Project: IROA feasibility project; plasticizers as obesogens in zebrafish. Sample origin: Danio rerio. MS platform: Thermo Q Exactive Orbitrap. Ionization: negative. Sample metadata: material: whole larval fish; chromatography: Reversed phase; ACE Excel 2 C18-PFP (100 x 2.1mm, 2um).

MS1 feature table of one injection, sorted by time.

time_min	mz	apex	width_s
1.77	257.994	2.8e4	2
1.77	240.012	3.4e4	3
1.78	88.899	1.4e5	2
1.79	170.941	3.8e4	56
1.79	166.013	1.2e5	4
1.79	165.005	8.3e4	3
1.79	235.008	7.6e4	3
1.79	238.878	2.0e4	1
1.79	296.979	4.3e4	3
1.79	285.011	3.7e4	3
1.79	189.003	2.8e4	3
1.79	384.958	2.8e4	3
1.80	89.011	1.3e5	5
1.80	278.998	1.3e5	3
1.80	335.048	8.0e4	3
1.80	168.018	3.7e4	4
1.80	340.968	1.9e4	2
1.81	231.978	2.9e4	4
1.81	362.050	5.5e4	4
1.82	387.051	2.2e4	2
1.82	88.901	1.0e5	1
1.82	323.029	8.3e4	4
1.82	89.077	8.2e4	1
1.82	88.965	1.6e5	10
1.83	365.067	3.2e4	2
1.83	121.030	2.7e4	4
1.83	359.169	2.2e4	2
1.83	340.953	4.7e4	4
1.83	442.976	2.3e4	2
1.84	222.039	4.9e4	4
1.84	301.012	9.9e4	5
1.84	827.254	4.0e4	4
1.84	296.964	3.2e4	3
1.84	270.963	2.4e4	3
1.85	433.034	1.2e5	3
1.85	92.007	7.7e4	28
1.85	523.030	7.0e4	2
1.85	224.036	5.5e4	3
1.85	419.074	2.8e4	2
1.85	439.004	2.7e4	2
1.85	449.006	2.4e4	1
1.85	324.982	1.5e5	4
1.85	439.049	1.4e5	3
1.85	197.327	1.2e5	1
1.85	287.010	1.2e5	5
1.85	637.099	4.8e4	2
1.85	310.020	4.2e4	3
1.85	545.011	3.0e4	1
1.85	403.073	2.5e4	2
1.86	196.750	1.2e5	1
1.86	455.017	6.3e4	3
1.86	631.080	5.1e4	2
1.86	115.022	3.9e4	3
1.86	135.012	3.2e4	2
1.86	302.974	3.1e4	4
1.86	420.993	6.9e4	5
1.86	254.999	6.5e4	5
1.86	416.064	5.5e4	2
1.86	152.047	4.0e4	2
1.86	311.021	3.0e4	3
1.86	461.032	2.9e4	2
1.86	118.992	2.4e4	26
1.86	89.042	1.1e5	4
1.86	241.004	7.5e4	4
1.86	337.011	6.8e4	4
1.86	328.992	4.1e4	5
1.86	529.047	3.2e4	4
1.86	355.023	2.6e4	2
1.86	161.019	2.4e4	3
1.87	330.999	1.1e5	5
1.87	330.952	4.9e4	4
1.87	348.980	4.2e4	5
1.87	308.014	3.6e4	4
1.87	436.958	5.9e4	5
1.87	258.967	5.8e4	3
1.87	84.009	4.4e4	43
1.87	256.996	2.3e4	4
1.88	100.988	7.7e4	8
1.88	197.327	7.4e4	2
1.88	300.017	2.2e4	1
1.89	242.114	2.9e4	2
1.89	88.902	4.3e4	2
1.90	89.075	1.5e5	1
1.90	88.899	1.3e5	2
1.90	238.891	5.4e4	411
1.90	160.842	2.0e4	1
1.91	115.999	2.1e4	2
1.92	100.988	7.1e4	2
1.92	88.966	1.4e5	2
1.93	100.988	7.3e4	2
1.93	219.893	2.3e4	2
1.93	189.999	2.1e4	2
1.93	157.979	2.0e4	4
1.93	116.035	4.8e4	4
1.93	102.949	2.0e4	1
1.94	89.075	1.5e5	2
1.94	92.025	2.1e4	1
1.94	173.045	1.3e5	4
1.95	88.901	1.0e5	3
1.95	160.918	2.1e4	2
1.96	173.093	2.5e4	2
1.97	298.916	3.6e4	10
1.97	137.036	3.2e4	4
1.97	88.964	1.2e5	1
1.98	144.923	2.9e4	8
1.98	231.978	2.3e4	12
1.99	100.988	7.6e4	2
1.99	181.036	6.0e4	3
1.99	137.047	2.5e4	3
1.99	88.899	1.3e5	3
1.99	203.019	6.2e4	4
1.99	310.931	2.2e4	2
1.99	136.028	2.1e4	2
1.99	247.008	2.1e4	1
2.00	100.988	6.5e4	1
2.00	221.941	3.1e4	24
2.00	340.937	2.2e4	8
2.00	219.893	2.1e4	3
2.01	202.970	3.9e4	61
2.01	198.894	2.0e4	1
2.02	89.076	9.7e4	1
2.02	88.901	9.2e4	2
2.02	166.924	3.1e4	12
2.02	117.019	1.2e5	3
2.02	89.011	1.1e5	1
2.02	78.958	2.8e4	2
2.02	256.902	2.4e4	2
2.02	149.009	2.2e4	3
2.02	115.004	2.1e4	2
2.03	161.009	4.8e4	3
2.04	180.999	2.0e4	2
2.05	246.944	2.9e4	8
2.05	100.988	8.1e4	3
2.06	330.922	2.2e4	1
2.07	120.002	1.9e4	1
2.09	89.077	4.3e4	2
2.09	136.932	2.0e4	4
2.11	302.899	1.9e4	3
2.11	238.877	2.1e4	1
2.11	89.075	1.3e5	1
2.12	78.958	2.2e4	4
2.12	115.999	2.2e4	14
2.12	88.901	1.2e5	1
2.13	144.975	2.8e4	7
2.15	328.907	3.3e4	8
2.15	308.915	2.0e4	6
2.16	100.988	7.8e4	6
2.16	374.912	3.1e4	6
2.16	229.963	2.1e4	2
2.17	330.061	2.8e4	3
2.17	89.077	7.9e4	1
2.18	100.988	6.0e4	1
2.18	310.931	2.0e4	4
2.19	89.074	1.4e5	1
2.19	147.030	1.2e5	4
2.19	268.953	3.2e4	19
2.21	103.040	4.5e4	4
2.21	194.032	4.1e4	4
2.22	100.988	6.5e4	3
2.22	272.088	4.0e4	3
2.22	260.045	2.4e4	1
2.23	130.087	4.3e4	4
2.23	89.075	1.2e5	4
2.24	120.029	7.8e4	3
2.24	76.039	5.7e4	4
2.24	230.114	3.6e4	3
2.24	233.010	8.0e4	3
2.24	100.988	7.4e4	2
2.25	89.074	9.2e4	1
2.25	143.014	3.4e4	3
2.25	123.037	2.9e4	2
2.25	103.022	2.9e4	4
2.25	211.002	2.9e4	3
2.25	160.842	2.3e4	2
2.25	189.020	8.3e4	3
2.25	162.839	2.0e4	3
2.26	204.985	3.3e4	3
2.26	323.029	6.2e4	4
2.28	89.077	4.1e4	2
2.28	219.893	2.3e4	2
2.29	89.010	1.5e5	6
2.30	100.988	7.4e4	2
2.31	198.894	2.5e4	2
2.32	92.007	6.8e4	25
2.32	374.911	2.6e4	7
2.33	88.902	6.2e4	1
2.33	89.074	1.5e5	2
2.33	88.899	1.3e5	2
2.37	100.988	8.0e4	8
2.38	184.970	2.2e4	3
2.38	196.941	2.0e4	3
2.39	100.985	2.5e4	4
2.42	208.917	2.6e4	9
2.44	89.076	8.7e4	2
2.44	241.022	5.5e4	3
2.44	116.986	4.2e4	2
2.44	150.018	3.0e4	4
2.44	219.013	2.9e4	3
2.44	263.004	2.1e4	2
2.44	88.901	6.7e4	2
2.45	238.877	2.5e4	1
2.45	120.002	2.0e4	2
2.46	302.899	2.1e4	2
2.47	100.988	6.3e4	3
2.48	93.008	4.0e4	139
2.48	78.958	2.1e4	2
2.48	115.015	2.1e4	2
2.49	330.062	3.9e4	4
2.50	198.894	2.0e4	2
2.50	117.019	2.3e4	3
2.51	208.137	2.9e4	3
2.51	100.988	6.8e4	1
2.51	140.150	6.1e4	4
2.51	270.107	2.5e4	2
2.52	89.075	1.3e5	2
2.52	88.899	1.5e5	2
2.53	100.988	6.8e4	1
2.54	260.046	3.4e4	2
2.54	246.970	2.3e4	3
2.54	148.954	4.7e4	15
2.55	198.074	3.5e4	4
2.55	160.842	2.0e4	2
2.55	130.087	8.8e4	4
2.55	204.095	6.8e4	4
2.55	266.065	6.3e4	4
2.55	238.877	3.0e4	1
2.55	346.056	5.1e4	4
2.56	221.941	3.7e4	21
2.57	88.901	1.1e5	1
2.58	222.936	2.7e4	6
2.59	98.024	2.4e4	6
2.60	156.962	2.8e4	4
2.60	144.945	2.0e4	2
2.60	88.966	1.5e5	4
2.61	328.907	3.1e4	4
2.62	100.988	8.2e4	6
2.63	89.076	1.6e5	1
2.63	88.901	1.3e5	2
2.63	196.941	2.5e4	1
2.64	144.976	2.9e4	2
2.64	184.970	2.4e4	4
2.64	78.958	2.1e4	2
2.66	302.899	2.0e4	6
2.69	238.877	2.7e4	1
2.70	88.901	6.9e4	2
2.71	100.988	6.8e4	2
2.71	160.918	2.1e4	2
2.72	256.902	2.0e4	2
2.73	88.899	1.2e5	2
2.74	94.980	2.0e4	2
2.76	100.988	7.4e4	7
2.76	290.071	2.0e4	4
2.76	198.895	2.6e4	1
2.76	246.970	2.5e4	6
2.77	279.038	4.7e4	4
2.77	231.978	2.3e4	3
2.77	289.067	1.4e5	4
2.77	88.899	1.3e5	2
2.78	88.901	1.5e5	1
2.79	333.056	1.1e5	4
2.79	111.020	2.3e4	1
2.79	308.914	2.1e4	4
2.79	118.992	3.2e4	5
2.80	92.007	6.9e4	24
2.80	162.982	4.1e4	11
2.80	346.056	3.0e4	4
2.80	140.986	2.8e4	3
2.83	102.949	2.0e4	2
2.84	100.988	6.6e4	1
2.85	530.879	2.7e4	4
2.86	100.988	7.0e4	1
2.87	89.074	1.4e5	1
2.87	302.899	2.2e4	3
2.87	88.899	1.3e5	1
2.89	89.076	8.6e4	5
2.89	88.902	6.4e4	1
2.89	150.962	3.0e4	33
2.90	89.074	1.3e5	1
2.90	100.988	7.0e4	3
2.91	137.036	1.4e5	4
2.93	161.045	5.3e4	4
2.94	100.985	2.4e4	5
2.97	78.958	2.3e4	4
2.97	330.923	2.3e4	2
2.97	100.988	7.2e4	6
2.97	112.989	2.1e4	2
2.98	88.899	1.3e5	1
2.98	208.947	2.9e4	23
3.01	80.974	3.6e4	62
3.01	94.980	2.0e4	4
3.01	238.877	2.3e4	3
3.02	346.056	3.0e4	4
3.03	89.075	1.3e5	2
3.03	88.899	1.2e5	2
3.03	230.975	2.2e4	2
3.04	111.973	3.1e4	14
3.05	78.958	2.3e4	2
3.05	340.937	2.2e4	5
3.07	88.901	8.3e4	3
3.07	352.931	2.1e4	4
3.07	440.884	2.0e4	2
3.07	322.898	5.0e4	231
3.08	222.936	2.4e4	4
3.08	263.939	2.0e4	4
3.09	89.075	1.2e5	1
3.10	117.019	2.0e4	2
3.11	112.990	2.0e4	3
3.11	100.988	7.5e4	5
3.11	242.907	2.1e4	2
3.12	180.999	2.0e4	1
3.12	180.052	8.7e4	5
3.12	157.979	2.3e4	4
3.13	88.899	1.4e5	1
3.13	100.988	8.2e4	2
3.13	308.915	2.3e4	4
3.14	321.048	9.9e4	5
3.15	246.944	3.1e4	29
3.15	136.932	2.2e4	1
3.16	134.036	2.4e4	4
3.16	310.931	1.9e4	2
3.18	330.922	2.1e4	2
3.18	100.988	6.7e4	2
3.18	236.079	3.9e4	4
3.19	194.068	3.1e4	4
3.19	197.031	2.2e4	4
3.19	118.992	2.0e4	16
3.21	88.902	1.1e5	1
3.21	144.976	3.1e4	4
3.22	100.988	7.0e4	2
3.22	98.024	2.0e4	7
3.22	432.040	2.1e4	4
3.22	302.051	1.1e5	4
3.22	162.988	2.1e4	3
3.23	342.043	4.2e4	5
3.24	321.065	4.3e4	5
3.26	238.878	2.2e4	2
3.26	308.930	2.0e4	5
3.26	89.076	1.3e5	1
3.27	100.988	7.8e4	4
3.28	232.902	8.4e4	309
3.29	160.918	2.3e4	4
3.29	100.988	6.6e4	1
3.31	144.945	2.0e4	2
3.31	265.049	3.4e4	4
3.31	374.912	2.8e4	4
3.32	352.931	2.1e4	3
3.32	100.988	7.5e4	3
3.33	184.970	2.7e4	3
3.34	115.999	2.3e4	7
3.35	230.975	2.2e4	4
3.35	88.899	1.2e5	1
3.35	100.988	7.1e4	1
3.36	78.958	2.0e4	7
3.37	89.076	1.0e5	2
3.38	362.050	3.5e4	6
3.38	88.899	1.4e5	1
3.38	222.936	2.5e4	9
3.38	148.990	2.3e4	2
3.40	204.980	6.7e4	124
3.40	298.916	3.6e4	8
3.40	212.967	2.2e4	5
3.40	298.064	3.2e4	5
3.40	244.045	2.1e4	2
3.41	248.054	1.0e5	5
3.41	292.044	2.0e4	3
3.41	132.995	7.2e4	6
3.41	203.983	2.1e4	1
3.42	184.970	2.5e4	4
3.42	117.114	1.9e4	2
3.42	316.044	5.8e4	4
3.42	248.087	3.3e4	4
3.42	210.972	3.2e4	5
3.42	88.902	8.4e4	2
3.42	181.070	5.0e4	4
3.42	221.941	3.6e4	13
3.42	322.061	2.6e4	4
3.42	360.033	2.3e4	4
3.42	119.947	2.3e4	4
3.43	187.090	3.7e4	5
3.43	310.025	2.7e4	3
3.43	131.998	2.4e4	3
3.44	100.988	8.3e4	8
3.44	88.899	1.2e5	1
3.48	226.928	2.0e4	2
3.49	89.076	9.5e4	2
3.50	88.899	1.0e5	2
3.51	160.918	2.0e4	7
3.53	121.030	2.7e4	28
3.54	100.988	7.5e4	4
3.55	89.077	6.2e4	3
3.56	118.992	2.0e4	7
3.58	188.913	7.5e4	235
3.58	246.024	4.2e4	4
3.58	144.976	2.5e4	11
3.58	224.042	2.9e4	4
3.59	314.037	1.1e5	4
3.59	268.032	3.9e4	5
3.59	162.988	2.0e4	4
3.60	100.988	7.5e4	3
3.60	231.978	2.9e4	7
